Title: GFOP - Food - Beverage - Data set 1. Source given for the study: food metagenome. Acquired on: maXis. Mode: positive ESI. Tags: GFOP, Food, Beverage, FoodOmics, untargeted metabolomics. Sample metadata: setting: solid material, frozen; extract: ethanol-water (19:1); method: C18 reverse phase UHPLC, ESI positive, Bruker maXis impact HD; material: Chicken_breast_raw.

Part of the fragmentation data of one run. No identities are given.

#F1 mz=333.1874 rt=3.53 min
         mz intensity %
-----------------------
    105.033           9
    149.059          43
    333.189         100

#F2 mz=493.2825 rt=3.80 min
         mz intensity %
-----------------------
     86.098          39
    129.103         100
    133.087          27
    186.121          69
    199.107          43
    215.138          22
    227.103          61
    283.140          18
    301.148          21
    363.220          17
    414.225          15
    436.738          40
    437.244          14

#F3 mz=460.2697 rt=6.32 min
         mz intensity %
-----------------------
    107.087           8
    111.043           4
    119.086         100
    120.090          12
    129.054           7
    133.064           3
    135.048           4
    135.081          57
    136.087           4
    281.140           5

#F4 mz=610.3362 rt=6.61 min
         mz intensity %
-----------------------
     95.086           4
     97.102           2
    109.103           1
    122.059           2
    123.114           1
    140.074           1
    147.117           1
    158.082           6
    176.092           4
    177.095           1
    220.037          12
    221.044           1
    238.046           2
    256.056           1
    263.239           1
    274.069           3
    294.074           1
    337.274         100
    338.277          26
    339.276           3
    556.305           1

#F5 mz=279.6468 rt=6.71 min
         mz intensity %
-----------------------
     86.097          15
     98.983           7
    104.109          19
    112.992          11
    118.921           6
    125.000          66
    128.984           7
    131.003          11
    136.932          25
    146.996           7
    149.010           7
    154.941          15
    162.948          17
    166.064           9
    172.950           8
    180.956          20
    181.026          16
    184.073         100
    185.076           9
    198.966          17
    216.980          10
    240.101          31

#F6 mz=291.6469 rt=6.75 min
         mz intensity %
-----------------------
     86.098          16
     98.985           9
    104.110          13
    105.110          12
    119.088          10
    125.000          83
    130.027           9
    131.001          14
    136.930          13
    153.033           9
    154.941          26
    162.948          24
    166.062          11
    172.952          12
    180.957          18
    181.026          27
    184.072         100
    228.979           9
    240.100          27

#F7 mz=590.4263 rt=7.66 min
         mz intensity %
-----------------------
     85.103          18
     89.061          45
    121.064          37
    133.086         100
    165.090          40
    177.114          49
    184.074          70
    209.116          17
    247.204          83
    248.210          21
    273.218          14
    291.231          79
    292.232          16
    447.261          17
    448.268          11
    573.407          32
    574.404          26
    590.430          20

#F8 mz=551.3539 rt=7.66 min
         mz intensity %
-----------------------
    142.062           1
    184.073          11
    185.079           1
    186.087           1
    465.235           1
    551.357         100

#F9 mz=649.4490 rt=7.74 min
         mz intensity %
-----------------------
    133.085           2
    184.074          23
    185.077           2
    647.396           2
    649.451         100

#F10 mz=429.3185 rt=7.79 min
         mz intensity %
-----------------------
    261.131           1
    309.279          12
    310.282           3
    427.376           1
    429.318         100

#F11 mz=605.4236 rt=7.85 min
         mz intensity %
-----------------------
    125.000           2
    184.073         100
    185.076           7
    270.317           6
    465.364           2
    605.424         100

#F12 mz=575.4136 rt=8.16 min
         mz intensity %
-----------------------
    337.206          13
    575.415         100

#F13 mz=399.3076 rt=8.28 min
         mz intensity %
-----------------------
    184.073           4
    311.296          17
    312.301           4
    399.307         100

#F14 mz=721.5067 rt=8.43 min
         mz intensity %
-----------------------
    184.073           5
    719.495           3
    721.507         100

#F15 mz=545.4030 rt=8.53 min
         mz intensity %
-----------------------
    184.076          11
    478.335           2
    543.360           5
    545.402         100

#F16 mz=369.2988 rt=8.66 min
         mz intensity %
-----------------------
    268.299          16
    326.284           9
    369.297         100

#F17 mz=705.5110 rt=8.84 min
         mz intensity %
-----------------------
    184.073          14
    703.436           2
    705.513         100

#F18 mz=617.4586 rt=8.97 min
         mz intensity %
-----------------------
    213.111           2
    289.942           2
    290.924           2
    329.960           1
    331.954           1
    351.960           2
    373.962           1
    391.972           1
    393.974           4
    413.975           3
    415.976           3
    455.989           5
    457.986           2
    469.348           1
    475.991           5
    477.988          11
    493.992           1
    540.004          24
    541.024           1
    558.014           9
    615.408           2
    617.461         100

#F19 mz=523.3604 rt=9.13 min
         mz intensity %
-----------------------
    184.073          63
    185.079           5
    521.349           7
    523.361         100

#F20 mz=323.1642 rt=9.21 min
         mz intensity %
-----------------------
    135.044          15
    159.046           7
    161.095         100
    162.098           9
    221.097          15
    249.094          32

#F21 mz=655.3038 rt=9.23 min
         mz intensity %
-----------------------
     89.061           1
    133.086           2
    135.045           2
    161.096           2
    177.112           1
    249.090           1
    332.140           1
    333.143           2
    345.146          32
    346.150           7
    347.152           1
    467.183           1
    477.206           1
    493.237           1
    639.501           1
    655.304         100

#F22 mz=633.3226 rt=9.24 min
         mz intensity %
-----------------------
    121.065           2
    135.044          43
    136.048           5
    159.044          22
    160.048           2
    161.097          51
    162.100           8
    177.054           2
    215.108           3
    233.117           2
    249.092          33
    250.097           8
    267.101          60
    268.104          11
    269.107           1
    311.165         100
    312.168          21
    323.164          42
    324.167           8
    325.172           2
    631.476          63
    631.733           1

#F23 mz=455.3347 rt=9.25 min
         mz intensity %
-----------------------
     85.024           8
    135.043          23
    199.045           6
    311.159           9
    455.335         100

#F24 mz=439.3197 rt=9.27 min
         mz intensity %
-----------------------
    184.073          54
    439.318         100

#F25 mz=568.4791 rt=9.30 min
         mz intensity %
-----------------------
     89.061          31
    133.086         100
    177.111          36
    184.070          38
    282.279          42
    283.267          23
    327.202          23
    377.217          23
    551.451          24

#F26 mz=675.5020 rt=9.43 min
         mz intensity %
-----------------------
    133.086           1
    177.111           1
    184.070           2
    213.116           1
    227.127           1
    377.216           1
    391.240           1
    401.230           1
    423.200           1
    491.323           1
    505.355           1
    639.443           1
    649.435           1
    671.946           5
    672.448           5
    672.946           2
    673.462           2
    675.502         100

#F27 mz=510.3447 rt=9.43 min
         mz intensity %
-----------------------
    411.308           9
    495.271           8
    508.350           8
    510.344         100

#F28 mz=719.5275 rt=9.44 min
         mz intensity %
-----------------------
     89.061           2
    111.115           2
    133.087           6
    184.072          12
    321.244           2
    377.215           2
    389.223           2
    715.970          12
    716.478          12
    716.980           4
    717.443           3
    717.516          14
    719.529         100

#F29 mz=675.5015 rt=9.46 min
         mz intensity %
-----------------------
     89.061           1
    133.084           1
    184.073           2
    333.185           1
    671.948          10
    672.451           6
    672.948           2
    673.484           4
    675.503         100

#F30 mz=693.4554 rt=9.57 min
         mz intensity %
-----------------------
    133.086           3
    184.073           6
    211.092           3
    227.130           3
    437.211           7
    438.193           2
    483.374           3
    505.351          11
    506.348           3
    689.530           4
    689.784           2
    690.108           5
    690.521          16
    690.777           2
    691.448           5
    691.518           5
    693.455         100
